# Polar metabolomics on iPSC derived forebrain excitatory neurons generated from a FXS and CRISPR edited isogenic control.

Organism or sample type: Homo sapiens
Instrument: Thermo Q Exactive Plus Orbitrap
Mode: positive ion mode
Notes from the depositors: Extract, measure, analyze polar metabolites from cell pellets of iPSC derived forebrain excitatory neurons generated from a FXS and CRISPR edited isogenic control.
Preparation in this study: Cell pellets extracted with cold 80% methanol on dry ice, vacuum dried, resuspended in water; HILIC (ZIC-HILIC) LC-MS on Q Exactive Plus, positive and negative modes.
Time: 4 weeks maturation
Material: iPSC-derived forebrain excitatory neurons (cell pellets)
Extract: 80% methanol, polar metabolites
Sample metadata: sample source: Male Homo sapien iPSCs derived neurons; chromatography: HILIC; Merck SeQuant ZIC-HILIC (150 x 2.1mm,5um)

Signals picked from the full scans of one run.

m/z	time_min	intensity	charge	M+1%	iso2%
160.133	7.33	4.2e4	-	-	-
180.044	7.33	4.0e4	-	-	-
128.090	7.33	3.8e4	-	-	-
184.181	7.33	3.8e4	-	-	-
135.077	7.33	3.7e4	-	-	-
261.127	7.33	3.3e4	-	-	-
127.123	7.36	1.2e5	-	-	-
303.137	7.36	8.3e4	-	-	-
75.027	7.36	6.7e4	-	-	-
175.098	7.36	4.9e4	-	-	-
156.102	7.36	4.4e4	-	-	-
148.043	7.36	4.0e4	-	-	-
237.164	7.36	3.9e4	-	-	-
169.142	7.36	3.8e4	-	-	-
102.067	7.36	3.6e4	-	-	-
221.186	7.36	3.6e4	-	-	-
187.144	7.36	3.3e4	-	-	-
177.077	7.36	2.6e4	-	-	-
182.190	7.36	2.5e4	-	-	-
188.035	7.38	3.1e5	-	-	-
213.123	7.38	1.2e5	-	-	-
400.244	7.38	7.1e4	-	-	-
261.121	7.38	6.9e4	-	-	-
183.149	7.38	6.3e4	-	-	-
227.102	7.38	4.9e4	-	-	-
104.104	7.38	3.7e4	-	-	-
177.113	7.38	3.4e4	-	-	-
284.207	7.38	2.9e4	-	-	-
149.027	7.40	3.9e5	-	-	-
114.092	7.40	3.4e5	-	-	-
210.017	7.40	2.2e5	-	-	-
284.197	7.40	6.4e4	-	-	-
101.017	7.40	5.3e4	-	-	-
229.049	7.40	4.7e4	-	-	-
84.056	7.40	4.6e4	-	-	-
108.081	7.40	4.3e4	-	-	-
174.957	7.40	3.6e4	-	-	-
206.154	7.40	3.1e4	-	-	-
159.100	7.40	3.0e4	-	-	-
123.055	7.43	4.1e5	-	-	-
